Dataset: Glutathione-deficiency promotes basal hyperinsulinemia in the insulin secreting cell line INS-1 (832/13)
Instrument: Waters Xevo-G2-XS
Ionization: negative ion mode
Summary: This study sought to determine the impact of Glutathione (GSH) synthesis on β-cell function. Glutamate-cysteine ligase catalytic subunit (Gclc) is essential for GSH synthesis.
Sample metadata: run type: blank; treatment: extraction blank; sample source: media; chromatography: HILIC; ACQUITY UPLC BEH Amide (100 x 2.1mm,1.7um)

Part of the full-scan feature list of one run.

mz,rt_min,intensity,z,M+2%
1105.975,5.25,4.2e3,-,-
949.479,5.25,4.2e3,-,-
1072.485,5.25,3.9e3,2,-
1008.970,5.26,4.8e4,1,14
1158.961,5.26,3.3e4,1,-
926.966,5.26,3.0e4,1,23
710.968,5.26,2.8e4,1,10
825.973,5.26,1.6e4,1,-
860.985,5.26,1.3e4,-,-
791.977,5.26,1.3e4,-,-
942.986,5.26,1.2e4,-,-
750.978,5.26,1.2e4,-,-
866.974,5.26,1.1e4,1,-
989.979,5.26,7.7e3,1,-
709.974,5.26,7.4e3,-,-
1001.961,5.26,6.9e3,-,-
967.967,5.26,6.5e3,1,-
941.968,5.26,5.2e3,-,-
1165.969,5.26,5.2e3,-,-
833.483,5.26,5.2e3,2,-
792.476,5.26,4.9e3,-,-
1020.965,5.26,4.8e3,-,-
1131.980,5.26,4.8e3,-,-
668.975,5.26,4.7e3,-,-
867.476,5.26,4.6e3,2,-
744.471,5.26,4.4e3,-,-
1146.970,5.26,4.4e3,-,-
961.461,5.26,4.0e3,-,-
920.457,5.26,3.9e3,2,-
560.976,5.26,3.8e4,1,8
1076.960,5.26,3.6e4,1,-
994.955,5.26,2.6e4,1,-
328.983,5.26,1.9e4,-,-
495.003,5.26,1.5e4,-,-
844.961,5.26,1.2e4,1,-
1144.945,5.26,1.2e4,1,-
743.971,5.26,1.1e4,-,-
778.976,5.26,1.0e4,-,-
907.977,5.26,9.3e3,1,-
818.964,5.26,7.6e3,-,-
859.967,5.26,7.0e3,-,-
900.966,5.26,6.4e3,-,-
1083.965,5.26,5.5e3,-,-
785.472,5.26,5.3e3,-,-
826.472,5.26,5.0e3,2,-
1035.956,5.26,4.8e3,-,-
346.021,5.26,4.7e3,-,-
751.477,5.26,4.5e3,-,-
1196.935,5.26,4.5e3,-,-
1117.952,5.26,4.3e3,-,-
263.010,5.27,2.0e4,-,-
912.952,5.27,1.5e4,1,-
784.972,5.27,1.4e4,-,-
413.001,5.27,1.2e4,-,-
1062.943,5.27,1.1e4,-,-
919.958,5.27,8.6e3,1,-
696.984,5.27,8.2e3,-,-
885.964,5.27,7.0e3,-,-
736.960,5.27,7.0e3,-,-
953.958,5.27,5.6e3,-,-
811.960,5.27,4.6e3,-,-
803.961,5.27,4.5e3,-,-
966.950,5.27,3.8e3,-,-
141.291,5.27,2.2e4,-,-
777.960,5.27,7.0e3,2,-
830.947,5.27,6.4e3,-,-
1130.940,5.27,5.1e3,-,-
1047.938,5.27,3.8e3,-,-
628.962,5.28,1.7e4,-,-
478.973,5.28,1.2e4,-,-
396.969,5.28,1.1e4,-,-
330.999,5.28,8.9e3,-,-
980.941,5.28,8.5e3,1,-
837.954,5.28,6.2e3,-,-
762.958,5.28,6.2e3,-,-
846.974,5.28,6.0e3,-,-
614.981,5.28,5.6e3,-,-
898.937,5.28,5.0e3,-,-
852.962,5.28,4.4e3,-,-
1006.935,5.28,4.1e3,-,-
770.954,5.28,3.9e3,-,-
729.953,5.28,3.8e3,-,-
695.960,5.28,3.7e3,-,-
931.934,5.28,3.6e3,-,-
672.996,5.28,1.8e4,-,-
343.027,5.28,4.1e3,-,-
248.993,5.28,3.8e3,-,-
546.959,5.29,6.5e3,-,-
181.009,5.29,4.4e3,-,-
444.083,5.29,3.8e3,-,-
628.117,5.29,1.1e4,-,-
770.145,5.29,5.4e3,1,-
710.124,5.29,5.0e3,-,-
671.118,5.29,3.8e3,-,-
606.135,5.30,1.9e4,1,-
211.075,5.30,1.2e4,-,-
688.138,5.30,1.1e4,1,-
240.085,5.30,1.0e4,-,-
674.124,5.30,8.9e3,-,-
344.068,5.30,4.9e3,-,-
